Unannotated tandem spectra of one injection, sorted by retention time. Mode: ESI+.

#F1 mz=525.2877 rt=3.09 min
> 123.0412 = 4
> 151.0402 = 10
> 153.0551 = 4
> 167.0727 = 4
> 181.0514 = 11
> 185.0817 = 3
> 219.1008 = 3
> 265.1328 = 3
> 267.1539 = 8
> 277.1035 = 3
> 281.1349 = 4
> 283.1482 = 5
> 291.1204 = 3
> 525.2880 = 100

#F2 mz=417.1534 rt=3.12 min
> 91.0306 = 14
> 97.0230 = 13
> 115.0531 = 25
> 128.0436 = 13
> 163.0782 = 14
> 167.0697 = 100
> 168.0725 = 17
> 181.0495 = 23
> 188.0792 = 13
> 192.1013 = 13
> 231.0558 = 18
> 243.1187 = 16
> 248.7186 = 14
> 324.9506 = 16

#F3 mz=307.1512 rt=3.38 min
> 147.0542 = 11
> 151.0723 = 12
> 157.0991 = 11
> 168.1090 = 12
> 197.0824 = 11
> 218.0720 = 13
> 223.0780 = 10
> 226.0670 = 12
> 233.0812 = 12
> 279.0954 = 11
> 287.1054 = 12
> 288.1408 = 10
> 288.2015 = 11
> 307.1524 = 100

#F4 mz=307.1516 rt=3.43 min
> 56.9870 = 13
> 105.9293 = 12
> 111.0115 = 12
> 112.0859 = 13
> 131.0881 = 17
> 182.0547 = 12
> 189.0732 = 12
> 207.0917 = 13
> 251.0446 = 12
> 289.1353 = 21
> 289.1916 = 13
> 290.1411 = 13
> 305.1451 = 13
> 307.1488 = 100

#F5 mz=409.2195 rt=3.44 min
> 111.0827 = 11
> 143.0831 = 20
> 147.0421 = 11
> 159.0578 = 11
> 194.9923 = 12
> 201.0111 = 12
> 229.0548 = 12
> 237.0937 = 11
> 263.1172 = 11
> 391.2093 = 21
> 392.2109 = 16
> 393.2302 = 11
> 407.2061 = 17
> 409.2169 = 100

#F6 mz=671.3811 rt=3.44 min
> 141.0731 = 15
> 151.0364 = 22
> 181.0477 = 47
> 182.0466 = 11
> 191.0663 = 11
> 205.0450 = 16
> 215.0986 = 12
> 307.1510 = 11
> 369.1845 = 10
> 383.1965 = 16
> 407.2010 = 10
> 416.2606 = 11
> 491.1711 = 10
> 671.3796 = 100

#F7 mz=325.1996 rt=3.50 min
> 105.0708 = 19
> 105.0897 = 9
> 116.9771 = 8
> 119.1140 = 9
> 128.0661 = 8
> 130.0655 = 8
> 136.0771 = 9
> 145.1013 = 8
> 147.1121 = 8
> 221.1437 = 8
> 265.1450 = 8
> 265.2032 = 8
> 323.1844 = 23
> 325.1968 = 100

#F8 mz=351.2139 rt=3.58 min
> 121.0622 = 8
> 130.0382 = 7
> 153.0315 = 10
> 166.1961 = 9
> 176.0755 = 8
> 184.0726 = 8
> 192.0516 = 9
> 219.1569 = 8
> 225.1052 = 8
> 283.0260 = 11
> 283.8362 = 8
> 333.2023 = 11
> 334.2103 = 13
> 351.2130 = 100

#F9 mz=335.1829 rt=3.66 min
> 105.0659 = 23
> 131.8999 = 14
> 133.0649 = 14
> 137.0560 = 15
> 162.0664 = 14
> 165.0787 = 14
> 169.0566 = 14
> 178.0951 = 15
> 185.0493 = 18
> 191.0361 = 22
> 226.0849 = 14
> 235.0984 = 18
> 249.0322 = 14
> 335.1845 = 100

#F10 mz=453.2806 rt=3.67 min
> 83.9142 = 6
> 133.0603 = 7
> 149.0941 = 5
> 161.1056 = 7
> 173.0943 = 6
> 177.0532 = 6
> 178.0973 = 6
> 195.1034 = 7
> 211.0955 = 6
> 239.0698 = 6
> 434.2666 = 7
> 435.2761 = 6
> 451.2611 = 31
> 453.2812 = 100

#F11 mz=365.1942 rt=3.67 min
> 108.9365 = 19
> 166.0859 = 17
> 167.0679 = 21
> 179.0832 = 29
> 203.1001 = 20
> 205.1351 = 21
> 251.1275 = 25
> 267.0654 = 19
> 307.1503 = 20
> 321.1739 = 17
> 349.1930 = 28
> 363.1847 = 20
> 363.2163 = 19
> 365.1970 = 100

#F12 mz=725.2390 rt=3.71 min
> 109.0631 = 8
> 123.0792 = 8
> 131.0859 = 10
> 177.0877 = 7
> 181.0502 = 14
> 187.1124 = 9
> 195.0967 = 9
> 211.1098 = 7
> 211.1414 = 8
> 281.1333 = 7
> 349.1553 = 7
> 351.2157 = 9
> 383.2238 = 8
> 725.2402 = 100

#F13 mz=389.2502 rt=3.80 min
> 149.0235 = 5
> 167.0661 = 4
> 167.0829 = 4
> 189.0554 = 3
> 205.1322 = 4
> 213.1079 = 4
> 239.0739 = 3
> 252.0819 = 4
> 255.0966 = 4
> 306.2390 = 3
> 313.2068 = 3
> 333.1642 = 3
> 373.2156 = 4
> 389.2494 = 100

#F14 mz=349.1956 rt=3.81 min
> 104.0565 = 27
> 115.0620 = 26
> 116.1375 = 26
> 133.0693 = 25
> 143.0876 = 26
> 144.0574 = 43
> 173.0544 = 35
> 196.0792 = 25
> 206.0873 = 28
> 207.1124 = 25
> 249.1179 = 26
> 259.0854 = 26
> 331.1919 = 36
> 349.1939 = 100

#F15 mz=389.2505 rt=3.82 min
> 131.0878 = 2
> 139.0840 = 2
> 146.0725 = 3
> 178.1234 = 2
> 181.0486 = 3
> 191.0632 = 3
> 201.1178 = 3
> 207.0294 = 2
> 213.1166 = 2
> 266.0811 = 3
> 373.1981 = 4
> 374.2094 = 2
> 375.2109 = 2
> 389.2503 = 100

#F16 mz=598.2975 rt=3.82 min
> 107.0495 = 5
> 108.0538 = 6
> 125.0013 = 17
> 167.0712 = 5
> 168.0751 = 5
> 184.0736 = 100
> 185.0761 = 10
> 263.1051 = 6
> 351.1827 = 6
> 381.2324 = 5
> 383.1762 = 5
> 595.3470 = 6
> 596.3406 = 9
> 598.2935 = 7

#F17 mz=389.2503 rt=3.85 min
> 109.1013 = 7
> 134.0529 = 5
> 149.0226 = 11
> 157.0865 = 7
> 172.0611 = 5
> 176.0767 = 6
> 199.0984 = 6
> 203.0960 = 7
> 258.1321 = 5
> 313.1471 = 6
> 333.1664 = 11
> 373.1949 = 11
> 387.2446 = 15
> 389.2512 = 100

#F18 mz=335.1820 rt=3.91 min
> 94.0595 = 14
> 105.0712 = 16
> 115.0578 = 13
> 120.0830 = 17
> 123.0400 = 13
> 151.0502 = 14
> 156.0945 = 12
> 161.0577 = 12
> 193.0227 = 13
> 198.0614 = 12
> 210.2005 = 13
> 218.1305 = 14
> 227.1084 = 14
> 335.1812 = 100

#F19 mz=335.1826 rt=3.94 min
> 86.0018 = 13
> 107.0496 = 20
> 123.0879 = 13
> 128.0705 = 12
> 146.0646 = 14
> 167.0828 = 14
> 175.0688 = 12
> 175.1241 = 14
> 212.0527 = 13
> 237.0843 = 14
> 260.1334 = 12
> 271.0741 = 12
> 303.2503 = 14
> 335.1825 = 100

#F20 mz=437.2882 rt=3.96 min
> 95.0487 = 12
> 110.0329 = 13
> 132.0550 = 12
> 137.0674 = 13
> 223.1340 = 14
> 295.1480 = 18
> 305.6964 = 12
> 360.0933 = 12
> 377.2217 = 17
> 417.2329 = 19
> 419.2821 = 19
> 420.2779 = 13
> 421.2040 = 13
> 435.2359 = 100

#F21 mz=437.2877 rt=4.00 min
> 111.0825 = 16
> 119.0855 = 16
> 151.0402 = 16
> 167.0729 = 26
> 200.1039 = 18
> 223.0864 = 16
> 243.0645 = 16
> 275.1225 = 19
> 419.2496 = 17
> 420.2514 = 23
> 420.2758 = 21
> 435.2341 = 93
> 435.2652 = 74
> 437.2833 = 100

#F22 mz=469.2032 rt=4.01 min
> 130.0789 = 29
> 145.0209 = 23
> 162.0611 = 29
> 179.0614 = 22
> 217.0903 = 23
> 251.1204 = 28
> 279.1478 = 25
> 415.2381 = 22
> 425.2071 = 34
> 449.2514 = 39
> 466.2470 = 39
> 467.2602 = 35
> 467.2692 = 29
> 469.2021 = 100

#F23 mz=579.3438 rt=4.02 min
> 185.1009 = 13
> 239.0995 = 13
> 265.1477 = 14
> 335.1820 = 20
> 367.1758 = 16
> 463.2758 = 19
> 465.2814 = 20
> 477.2527 = 13
> 521.3113 = 14
> 523.3206 = 17
> 561.3348 = 16
> 563.3588 = 14
> 577.3257 = 24
> 579.3455 = 100

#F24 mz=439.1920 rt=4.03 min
> 149.1012 = 8
> 151.1210 = 8
> 158.0434 = 8
> 167.0689 = 11
> 212.1018 = 8
> 227.1263 = 8
> 231.1479 = 8
> 263.1440 = 9
> 419.2329 = 10
> 419.2762 = 9
> 436.2359 = 15
> 436.2670 = 21
> 437.2886 = 100
> 439.1915 = 30

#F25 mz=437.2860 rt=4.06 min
> 123.0819 = 12
> 150.0570 = 13
> 155.0974 = 14
> 249.1480 = 12
> 251.1610 = 15
> 321.1676 = 19
> 335.1777 = 14
> 377.2323 = 14
> 399.1239 = 12
> 419.2802 = 13
> 420.2300 = 14
> 435.2355 = 64
> 435.2683 = 100
> 437.2847 = 62

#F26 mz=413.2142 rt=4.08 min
> 97.0718 = 18
> 116.9727 = 15
> 123.0106 = 14
> 145.0617 = 15
> 165.0826 = 14
> 181.0442 = 23
> 191.0826 = 14
> 204.0390 = 14
> 217.1184 = 15
> 253.0871 = 14
> 265.0929 = 17
> 314.2462 = 14
> 340.0484 = 14
> 413.2155 = 100

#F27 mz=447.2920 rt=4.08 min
> 109.0775 = 3
> 154.0466 = 3
> 183.1343 = 3
> 209.1639 = 3
> 235.1744 = 3
> 245.1422 = 3
> 251.1640 = 4
> 279.1570 = 4
> 305.1707 = 3
> 335.1821 = 7
> 423.1002 = 4
> 431.2451 = 3
> 433.2483 = 7
> 447.2923 = 100

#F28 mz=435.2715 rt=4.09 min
> 121.0117 = 8
> 152.1127 = 7
> 170.1149 = 7
> 185.1343 = 9
> 227.1251 = 7
> 293.1319 = 9
> 321.1660 = 12
> 335.1806 = 9
> 377.2408 = 8
> 417.2625 = 36
> 419.2354 = 10
> 433.2172 = 13
> 433.2535 = 26
> 435.2712 = 100

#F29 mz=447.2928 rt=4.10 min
> 129.0678 = 3
> 136.8767 = 3
> 151.0697 = 3
> 167.0679 = 6
> 237.1057 = 3
> 240.0822 = 3
> 250.1692 = 3
> 251.1621 = 4
> 335.1845 = 8
> 377.1913 = 3
> 431.2236 = 3
> 433.2597 = 5
> 445.2635 = 5
> 447.2924 = 100

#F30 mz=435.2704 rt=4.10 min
> 101.0979 = 6
> 133.0327 = 6
> 163.1135 = 5
> 177.0851 = 5
> 207.0869 = 6
> 217.0745 = 5
> 250.0591 = 7
> 264.0384 = 5
> 335.1829 = 14
> 417.2595 = 10
> 419.2684 = 7
> 433.2168 = 14
> 433.2518 = 13
> 435.2705 = 100

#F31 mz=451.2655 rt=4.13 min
> 251.1255 = 8
> 305.1694 = 8
> 335.1804 = 44
> 336.1824 = 20
> 349.2003 = 8
> 350.1990 = 8
> 377.1923 = 12
> 378.1983 = 7
> 393.2327 = 10
> 394.2277 = 8
> 433.2490 = 11
> 448.2903 = 8
> 449.2455 = 31
> 451.2642 = 100

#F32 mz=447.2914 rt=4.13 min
> 145.0641 = 10
> 147.0854 = 9
> 170.0818 = 8
> 234.1174 = 10
> 262.1161 = 9
> 267.1561 = 12
> 291.1503 = 9
> 333.1663 = 8
> 335.1814 = 16
> 349.1961 = 11
> 391.2414 = 8
> 393.2361 = 10
> 445.2730 = 8
> 447.2921 = 100

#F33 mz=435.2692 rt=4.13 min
> 121.0637 = 5
> 125.0926 = 5
> 205.0894 = 5
> 227.0725 = 4
> 251.1253 = 6
> 293.1395 = 4
> 317.1328 = 4
> 335.1804 = 4
> 377.2308 = 4
> 417.2567 = 7
> 418.2720 = 4
> 433.2294 = 5
> 433.2581 = 8
> 435.2707 = 100

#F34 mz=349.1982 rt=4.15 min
> 91.0524 = 12
> 102.0479 = 8
> 105.0703 = 11
> 119.0900 = 8
> 150.0936 = 10
> 155.0825 = 12
> 163.1170 = 9
> 167.0360 = 8
> 167.0841 = 8
> 196.0849 = 10
> 270.0927 = 9
> 295.2967 = 8
> 347.1854 = 10
> 349.1980 = 100

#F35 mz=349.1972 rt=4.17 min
> 93.0719 = 6
> 107.0858 = 9
> 119.0878 = 7
> 147.0661 = 8
> 150.0741 = 6
> 156.0945 = 6
> 161.9194 = 7
> 173.0695 = 6
> 175.1014 = 7
> 199.0393 = 6
> 205.1198 = 8
> 285.1406 = 7
> 347.1868 = 13
> 349.1963 = 100

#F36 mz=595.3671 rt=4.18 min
> 127.0732 = 8
> 184.0697 = 9
> 217.1272 = 8
> 301.1001 = 11
> 307.1578 = 12
> 309.1780 = 100
> 310.1833 = 18
> 338.2355 = 9
> 379.2124 = 8
> 453.2520 = 8
> 455.2646 = 9
> 479.2621 = 13
> 592.3506 = 8
> 593.3222 = 26

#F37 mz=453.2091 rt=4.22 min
> 123.0393 = 6
> 138.0587 = 6
> 209.0800 = 8
> 251.1253 = 8
> 265.1039 = 8
> 267.1141 = 8
> 335.1838 = 12
> 369.1879 = 6
> 433.2576 = 17
> 434.2621 = 7
> 435.2491 = 9
> 450.2589 = 7
> 451.2672 = 35
> 453.2085 = 100

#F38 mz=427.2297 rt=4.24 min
> 105.0720 = 20
> 133.0991 = 20
> 146.9719 = 15
> 151.0818 = 25
> 171.0966 = 19
> 184.0750 = 14
> 185.1314 = 16
> 211.0921 = 31
> 220.0465 = 16
> 227.1296 = 42
> 261.1205 = 29
> 411.2117 = 15
> 425.2520 = 15
> 427.2289 = 100

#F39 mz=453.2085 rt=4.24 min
> 105.0712 = 9
> 130.1060 = 6
> 161.1005 = 6
> 163.0727 = 7
> 209.0788 = 10
> 261.1104 = 9
> 309.1629 = 7
> 335.1931 = 12
> 336.2012 = 8
> 433.2464 = 19
> 450.2479 = 10
> 451.2064 = 6
> 451.2657 = 38
> 453.2079 = 100

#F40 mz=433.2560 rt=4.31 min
> 147.0805 = 14
> 148.1508 = 14
> 155.0691 = 13
> 208.0719 = 15
> 219.1183 = 13
> 258.1452 = 13
> 289.1403 = 15
> 312.2160 = 21
> 377.2288 = 13
> 391.2388 = 13
> 413.2329 = 15
> 417.2350 = 18
> 431.2406 = 15
> 433.2538 = 100

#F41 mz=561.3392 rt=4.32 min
> 152.0489 = 65
> 163.1143 = 62
> 167.0753 = 75
> 216.1085 = 60
> 261.1099 = 78
> 279.1583 = 90
> 311.1444 = 67
> 321.1654 = 100
> 323.0992 = 91
> 361.1620 = 66
> 543.2599 = 72
> 545.3109 = 65
> 545.3549 = 60
> 559.2777 = 77

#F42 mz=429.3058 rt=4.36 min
> 107.0836 = 24
> 109.0629 = 18
> 125.0945 = 58
> 135.0794 = 17
> 143.1183 = 67
> 171.1005 = 95
> 189.1142 = 23
> 195.1086 = 21
> 205.1481 = 19
> 227.1288 = 100
> 245.1390 = 75
> 261.2160 = 25
> 311.2115 = 46
> 429.3059 = 21

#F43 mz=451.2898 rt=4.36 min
> 125.0983 = 13
> 143.1042 = 11
> 171.1036 = 15
> 193.1237 = 12
> 211.0913 = 26
> 225.1108 = 12
> 227.1253 = 18
> 245.0799 = 17
> 245.1372 = 14
> 267.1223 = 33
> 285.1337 = 10
> 376.2101 = 11
> 449.2506 = 31
> 451.2835 = 100

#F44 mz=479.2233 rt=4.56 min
> 121.1101 = 11
> 123.1247 = 12
> 135.0702 = 11
> 159.1169 = 17
> 166.0959 = 11
> 173.1008 = 13
> 181.0844 = 18
> 207.1108 = 15
> 277.1098 = 11
> 305.1369 = 16
> 361.1931 = 17
> 477.2830 = 36
> 477.3231 = 17
> 479.2217 = 100

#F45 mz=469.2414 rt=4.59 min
> 95.0487 = 7
> 125.1014 = 7
> 135.0803 = 7
> 136.0807 = 8
> 171.1033 = 7
> 203.0571 = 7
> 237.1427 = 8
> 238.2674 = 9
> 262.7955 = 7
> 269.0923 = 7
> 281.1584 = 7
> 467.2439 = 8
> 467.2741 = 8
> 469.2401 = 100

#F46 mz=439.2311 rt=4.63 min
> 95.0545 = 12
> 153.1248 = 14
> 179.0377 = 12
> 195.1225 = 13
> 207.0527 = 12
> 219.0595 = 34
> 231.1570 = 16
> 237.1638 = 13
> 251.1246 = 13
> 267.1154 = 16
> 290.2017 = 14
> 436.2693 = 51
> 437.2442 = 17
> 439.2280 = 100

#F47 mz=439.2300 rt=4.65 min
> 105.0700 = 34
> 106.0642 = 15
> 129.0716 = 15
> 133.1027 = 15
> 149.1046 = 17
> 155.0602 = 15
> 173.1532 = 14
> 217.1096 = 16
> 267.9530 = 17
> 268.1245 = 19
> 436.2758 = 27
> 437.2165 = 21
> 437.2439 = 23
> 439.2274 = 100

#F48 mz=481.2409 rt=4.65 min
> 101.0579 = 56
> 105.0722 = 69
> 106.0745 = 56
> 107.0832 = 54
> 111.0826 = 52
> 159.1178 = 52
> 172.1811 = 56
> 223.1014 = 59
> 277.2112 = 55
> 327.2627 = 55
> 365.1943 = 70
> 420.2334 = 53
> 478.2639 = 78
> 479.2617 = 100

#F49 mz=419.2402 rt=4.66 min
> 130.0812 = 5
> 149.0963 = 5
> 149.1206 = 4
> 227.1283 = 7
> 233.1094 = 6
> 245.1348 = 4
> 277.2278 = 4
> 294.2076 = 4
> 303.1554 = 4
> 361.2367 = 5
> 375.2458 = 4
> 417.2264 = 9
> 417.2722 = 5
> 419.2380 = 100

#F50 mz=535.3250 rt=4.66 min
> 121.1014 = 13
> 151.1079 = 13
> 165.0860 = 13
> 267.1567 = 27
> 307.1504 = 13
> 393.2254 = 17
> 419.2391 = 27
> 420.2460 = 17
> 433.2606 = 12
> 478.3149 = 17
> 517.2974 = 19
> 533.3046 = 63
> 533.3826 = 25
> 535.3179 = 100

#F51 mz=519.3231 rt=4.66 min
> 131.0862 = 9
> 171.1039 = 7
> 233.1235 = 9
> 245.1381 = 8
> 265.1462 = 6
> 275.1646 = 8
> 361.2054 = 7
> 403.2184 = 6
> 419.2353 = 7
> 501.3256 = 9
> 502.3134 = 11
> 503.3339 = 7
> 517.3062 = 31
> 519.3235 = 100

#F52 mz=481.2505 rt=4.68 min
> 107.0871 = 12
> 109.0640 = 7
> 161.1283 = 10
> 173.1342 = 7
> 184.1199 = 10
> 207.1497 = 7
> 237.1102 = 7
> 317.2849 = 7
> 461.2624 = 10
> 465.2911 = 7
> 478.3219 = 8
> 479.2376 = 7
> 479.3047 = 9
> 481.2500 = 100

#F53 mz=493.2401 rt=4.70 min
> 105.8533 = 13
> 135.0831 = 19
> 171.1006 = 16
> 215.2527 = 13
> 249.1080 = 72
> 267.1200 = 19
> 267.1561 = 18
> 271.1523 = 15
> 305.1322 = 20
> 330.2046 = 14
> 475.2824 = 14
> 491.2835 = 36
> 491.2972 = 38
> 493.2363 = 100

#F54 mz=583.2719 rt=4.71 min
> 147.1142 = 18
> 159.1151 = 20
> 163.1167 = 24
> 177.0870 = 25
> 197.1276 = 23
> 211.0930 = 19
> 277.1779 = 19
> 278.1853 = 26
> 473.3427 = 18
> 580.3408 = 23
> 580.3852 = 23
> 581.2941 = 30
> 581.3510 = 100
> 583.2729 = 95

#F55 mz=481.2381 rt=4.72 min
> 107.0466 = 16
> 123.1187 = 16
> 137.0978 = 25
> 153.0634 = 17
> 173.1328 = 21
> 195.0976 = 16
> 241.1340 = 16
> 271.1788 = 16
> 295.1547 = 19
> 461.2542 = 18
> 478.2467 = 22
> 479.2514 = 17
> 479.2842 = 18
> 481.2417 = 100

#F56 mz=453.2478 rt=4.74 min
> 101.0820 = 14
> 120.0838 = 11
> 125.0993 = 11
> 128.0646 = 10
> 135.0865 = 11
> 165.0919 = 10
> 184.1400 = 10
> 185.1290 = 12
> 195.0338 = 11
> 200.0957 = 11
> 255.1763 = 13
> 450.2978 = 11
> 451.2610 = 37
> 453.2433 = 100

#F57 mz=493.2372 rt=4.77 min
> 107.0475 = 13
> 145.1012 = 26
> 191.1075 = 16
> 204.0674 = 14
> 207.0983 = 16
> 233.1083 = 14
> 249.1137 = 20
> 251.1200 = 14
> 345.2066 = 14
> 377.1860 = 21
> 457.2980 = 15
> 491.2621 = 44
> 491.2948 = 32
> 493.2360 = 100

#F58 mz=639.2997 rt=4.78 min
> 151.1137 = 24
> 209.1201 = 21
> 211.0921 = 25
> 269.1490 = 20
> 437.2185 = 45
> 437.2614 = 20
> 453.2148 = 34
> 479.2779 = 22
> 621.4312 = 21
> 635.3904 = 22
> 636.3898 = 37
> 637.3151 = 26
> 637.3816 = 36
> 639.3030 = 100

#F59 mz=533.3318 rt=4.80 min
> 107.0855 = 56
> 111.0834 = 55
> 125.0941 = 53
> 184.0719 = 61
> 245.1386 = 66
> 249.1468 = 66
> 277.1832 = 55
> 291.1582 = 56
> 335.1796 = 96
> 345.2112 = 54
> 363.2211 = 66
> 517.3146 = 72
> 531.2909 = 91
> 531.3386 = 100

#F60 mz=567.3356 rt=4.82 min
> 279.1572 = 3
> 363.2505 = 3
> 381.2365 = 3
> 407.2088 = 3
> 409.2293 = 6
> 413.2836 = 3
> 523.3461 = 13
> 524.3535 = 3
> 546.3655 = 4
> 564.3610 = 9
> 565.2518 = 3
> 565.2982 = 5
> 565.3657 = 19
> 567.3340 = 100

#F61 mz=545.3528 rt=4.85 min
> 119.0854 = 74
> 143.1258 = 95
> 171.0948 = 100
> 213.1430 = 72
> 261.1126 = 62
> 267.1497 = 61
> 275.1030 = 70
> 317.1700 = 78
> 321.1813 = 69
> 349.1977 = 74
> 376.2482 = 69
> 377.2209 = 71
> 525.3187 = 62
> 543.3253 = 88

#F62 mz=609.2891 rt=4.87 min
> 145.0968 = 18
> 197.0753 = 17
> 209.0787 = 77
> 211.0941 = 22
> 279.0917 = 16
> 421.1867 = 29
> 423.1923 = 26
> 424.2175 = 17
> 427.2420 = 18
> 435.1960 = 16
> 606.4025 = 26
> 607.3025 = 24
> 607.3553 = 31
> 609.2878 = 100

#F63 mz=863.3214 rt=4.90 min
> 105.0692 = 18
> 145.0277 = 26
> 149.0988 = 23
> 175.0739 = 18
> 177.0543 = 100
> 178.0609 = 19
> 211.1285 = 19
> 225.1437 = 19
> 293.1696 = 17
> 353.1029 = 18
> 415.2393 = 20
> 559.3384 = 17
> 859.4384 = 17
> 860.4957 = 20

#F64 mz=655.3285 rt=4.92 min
> 125.0956 = 24
> 171.1026 = 19
> 211.0945 = 22
> 423.2402 = 27
> 437.2084 = 22
> 439.2338 = 23
> 451.2492 = 20
> 455.2251 = 34
> 467.2268 = 31
> 593.3198 = 27
> 609.3303 = 21
> 652.3644 = 27
> 653.3428 = 83
> 655.3349 = 100

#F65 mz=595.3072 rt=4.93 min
> 107.0817 = 9
> 209.0773 = 21
> 209.1149 = 9
> 227.1284 = 12
> 267.1617 = 14
> 335.1822 = 10
> 353.1880 = 10
> 377.1925 = 11
> 407.1971 = 8
> 409.2151 = 13
> 409.2470 = 10
> 435.1942 = 8
> 593.3289 = 19
> 595.3124 = 100

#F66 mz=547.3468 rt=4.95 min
> 109.1024 = 40
> 123.1209 = 44
> 125.0952 = 61
> 171.1015 = 63
> 187.1120 = 43
> 193.1237 = 47
> 217.1453 = 56
> 227.1279 = 66
> 245.1421 = 64
> 265.1437 = 37
> 359.2383 = 52
> 375.1717 = 42
> 387.2359 = 71
> 545.3433 = 100

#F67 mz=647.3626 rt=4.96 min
> 107.0454 = 36
> 153.0906 = 30
> 159.1152 = 40
> 171.1006 = 57
> 179.1062 = 38
> 227.1273 = 100
> 335.1839 = 28
> 347.1823 = 32
> 407.2289 = 30
> 441.2617 = 29
> 449.1820 = 28
> 459.2538 = 31
> 644.3456 = 34
> 645.3679 = 46

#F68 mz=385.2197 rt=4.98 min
> 105.0671 = 14
> 131.0878 = 13
> 132.0916 = 13
> 151.1087 = 13
> 156.0895 = 13
> 167.0404 = 15
> 187.0956 = 12
> 228.0563 = 14
> 253.1765 = 18
> 254.1764 = 25
> 271.1838 = 28
> 275.2117 = 14
> 289.1776 = 13
> 385.2208 = 100

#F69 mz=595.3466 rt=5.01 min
> 125.0987 = 12
> 211.0884 = 21
> 211.1231 = 11
> 291.1933 = 14
> 309.1693 = 13
> 351.1700 = 16
> 351.2154 = 14
> 407.2397 = 15
> 409.2233 = 22
> 437.2155 = 25
> 495.2542 = 16
> 592.3622 = 17
> 593.3177 = 23
> 595.3388 = 100

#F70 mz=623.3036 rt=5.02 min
> 125.0998 = 9
> 161.1309 = 7
> 171.1038 = 8
> 209.0765 = 21
> 210.0826 = 10
> 211.0929 = 10
> 227.1262 = 12
> 435.1941 = 27
> 436.2071 = 13
> 437.2085 = 31
> 603.4686 = 8
> 621.3107 = 14
> 621.3897 = 11
> 623.3011 = 100

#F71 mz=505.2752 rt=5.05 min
> 107.0475 = 16
> 139.1075 = 10
> 145.1082 = 11
> 167.1034 = 11
> 223.0954 = 8
> 317.1722 = 100
> 318.1765 = 24
> 333.1841 = 8
> 363.2135 = 9
> 445.2725 = 8
> 486.2861 = 10
> 503.3026 = 61
> 503.3344 = 57
> 505.2784 = 35

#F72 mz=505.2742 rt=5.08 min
> 165.1030 = 16
> 175.1168 = 19
> 223.0984 = 18
> 256.1649 = 20
> 279.1714 = 16
> 312.0957 = 16
> 317.1720 = 100
> 318.1761 = 16
> 349.1884 = 17
> 447.3041 = 17
> 485.3273 = 20
> 503.2993 = 59
> 503.3326 = 54
> 505.2772 = 27

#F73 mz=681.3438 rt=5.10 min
> 105.0732 = 9
> 111.0447 = 9
> 125.0924 = 8
> 183.0938 = 7
> 184.0732 = 22
> 267.1182 = 21
> 367.2054 = 11
> 437.2126 = 16
> 437.2630 = 10
> 493.2423 = 24
> 494.2430 = 11
> 679.3652 = 10
> 679.4472 = 18
> 681.3444 = 100

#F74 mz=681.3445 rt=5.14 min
> 125.0940 = 12
> 163.1093 = 10
> 181.1193 = 11
> 184.0726 = 11
> 195.1114 = 9
> 211.0936 = 10
> 267.1230 = 13
> 307.1865 = 9
> 437.2118 = 26
> 493.2362 = 23
> 595.3691 = 14
> 596.3710 = 9
> 679.3989 = 10
> 681.3474 = 100

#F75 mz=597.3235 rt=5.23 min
> 107.0873 = 5
> 119.0843 = 4
> 145.1015 = 5
> 167.1083 = 6
> 211.0952 = 4
> 407.2046 = 5
> 408.2114 = 4
> 451.2644 = 5
> 479.2458 = 5
> 551.3724 = 10
> 552.3693 = 6
> 594.3314 = 7
> 595.3646 = 100
> 597.3276 = 38

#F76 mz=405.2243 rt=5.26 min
> 93.0757 = 13
> 101.8712 = 15
> 111.0846 = 14
> 132.0367 = 14
> 138.0868 = 15
> 148.1073 = 13
> 149.0186 = 14
> 173.1008 = 20
> 175.0766 = 21
> 200.1012 = 13
> 377.2400 = 15
> 403.2140 = 17
> 403.2982 = 15
> 405.2256 = 100

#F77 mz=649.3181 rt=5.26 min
> 91.0570 = 21
> 121.0970 = 18
> 123.0459 = 16
> 209.1120 = 18
> 221.1250 = 19
> 235.0969 = 25
> 249.1121 = 28
> 337.1610 = 16
> 351.2105 = 22
> 475.2285 = 31
> 476.2357 = 25
> 647.3190 = 18
> 647.4102 = 43
> 649.3180 = 100

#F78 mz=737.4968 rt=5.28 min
> 227.1263 = 18
> 265.1458 = 12
> 294.1324 = 16
> 353.1795 = 17
> 381.2149 = 17
> 423.2757 = 12
> 424.2484 = 16
> 437.1969 = 16
> 495.2662 = 17
> 549.2913 = 16
> 675.4114 = 12
> 734.4749 = 21
> 735.4446 = 40
> 737.4984 = 100

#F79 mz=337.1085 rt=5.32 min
> 76.0970 = 35
> 105.0320 = 68
> 108.0766 = 34
> 145.0160 = 34
> 149.0605 = 75
> 149.0865 = 32
> 150.0642 = 35
> 153.9971 = 34
> 161.9910 = 33
> 179.0014 = 100
> 179.1041 = 35
> 181.9953 = 33
> 205.1260 = 34
> 249.0316 = 35

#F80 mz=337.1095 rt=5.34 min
> 105.0324 = 100
> 122.1123 = 33
> 125.0213 = 42
> 132.0801 = 35
> 137.1116 = 37
> 148.0467 = 33
> 160.9929 = 56
> 161.9943 = 39
> 162.9838 = 33
> 178.9972 = 55
> 179.1494 = 35
> 182.1885 = 35
> 307.2977 = 46
> 313.3616 = 39

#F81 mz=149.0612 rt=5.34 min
> 52.0314 = 4
> 61.0718 = 5
> 72.0833 = 6
> 94.1165 = 6
> 104.9672 = 6
> 104.9937 = 4
> 105.0333 = 100
> 106.0376 = 11
> 110.8667 = 6
> 149.0602 = 17

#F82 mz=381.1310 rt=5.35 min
> 105.0691 = 13
> 109.0504 = 12
> 119.0877 = 12
> 151.0793 = 13
> 158.0608 = 12
> 159.0848 = 12
> 167.1020 = 17
> 184.0264 = 12
> 208.0005 = 12
> 217.9570 = 14
> 247.1992 = 12
> 248.1380 = 12
> 379.2483 = 20
> 381.1310 = 100

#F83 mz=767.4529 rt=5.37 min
> 107.0927 = 12
> 139.0723 = 8
> 153.0904 = 13
> 163.1117 = 8
> 227.1301 = 9
> 351.1747 = 8
> 353.2308 = 13
> 437.2125 = 10
> 539.3301 = 8
> 579.3470 = 16
> 580.3488 = 10
> 763.4050 = 9
> 765.4416 = 22
> 767.4512 = 100

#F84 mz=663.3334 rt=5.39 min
> 163.1078 = 6
> 175.1476 = 9
> 227.1278 = 11
> 249.1091 = 32
> 250.1157 = 9
> 337.1014 = 12
> 393.2342 = 5
> 421.2182 = 6
> 421.2538 = 5
> 437.2137 = 18
> 475.2270 = 21
> 476.2274 = 5
> 661.3780 = 9
> 663.3344 = 100

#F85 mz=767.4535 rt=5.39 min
> 143.0877 = 9
> 171.1016 = 8
> 211.0920 = 9
> 227.1286 = 10
> 353.2329 = 18
> 393.2749 = 8
> 411.2342 = 11
> 437.2074 = 14
> 579.3506 = 27
> 580.3541 = 12
> 749.4388 = 10
> 763.4227 = 9
> 765.4329 = 18
> 767.4504 = 100

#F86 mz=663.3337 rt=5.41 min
> 121.0685 = 16
> 149.1303 = 16
> 163.1104 = 26
> 209.0774 = 15
> 211.0911 = 16
> 249.1100 = 57
> 317.1710 = 22
> 351.2152 = 40
> 437.2168 = 16
> 438.2096 = 17
> 475.2273 = 23
> 660.3796 = 21
> 661.4062 = 33
> 663.3325 = 100

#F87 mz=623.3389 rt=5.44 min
> 119.0834 = 12
> 125.0977 = 14
> 167.1051 = 12
> 171.1051 = 13
> 175.1107 = 13
> 209.1121 = 14
> 211.0957 = 14
> 337.1105 = 17
> 435.2343 = 27
> 438.2149 = 13
> 451.2485 = 14
> 621.3907 = 19
> 621.4129 = 22
> 623.3389 = 100

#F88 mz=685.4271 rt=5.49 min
> 151.1331 = 12
> 153.0940 = 13
> 181.1236 = 14
> 193.1242 = 17
> 237.1086 = 13
> 247.1299 = 13
> 259.0982 = 14
> 263.2375 = 14
> 367.2284 = 11
> 417.2452 = 11
> 497.2376 = 11
> 683.3859 = 12
> 683.4189 = 22
> 685.4271 = 100

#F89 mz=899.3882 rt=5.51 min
> 129.0682 = 32
> 275.1323 = 32
> 291.1940 = 33
> 305.1506 = 32
> 337.2174 = 27
> 371.1656 = 26
> 513.3541 = 30
> 559.2888 = 28
> 719.3351 = 41
> 779.3463 = 27
> 839.3607 = 59
> 840.3654 = 40
> 896.4675 = 30
> 899.3867 = 100

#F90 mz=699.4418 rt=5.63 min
> 133.0953 = 10
> 167.0774 = 11
> 184.0732 = 10
> 193.1252 = 13
> 213.1294 = 10
> 329.1961 = 11
> 331.1842 = 18
> 509.3385 = 11
> 623.3207 = 12
> 695.4015 = 14
> 696.3695 = 11
> 697.4249 = 24
> 697.4848 = 12
> 699.4417 = 100

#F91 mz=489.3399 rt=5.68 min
> 121.0633 = 11
> 131.0894 = 11
> 166.0959 = 11
> 179.1122 = 10
> 202.0847 = 14
> 203.1355 = 11
> 245.1588 = 11
> 262.9666 = 10
> 333.1963 = 13
> 461.2998 = 12
> 469.2907 = 15
> 475.3024 = 12
> 487.3000 = 14
> 489.3430 = 100

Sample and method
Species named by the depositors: Homo sapiens
Acquired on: maXis
Preparation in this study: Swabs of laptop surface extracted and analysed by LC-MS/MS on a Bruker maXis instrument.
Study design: Swab samples were collected from a laptop surface and analysed by LC-MS/MS to profile surface chemistry.
Run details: material: laptop surface swab; setting: laptop surface
Data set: laptop v3
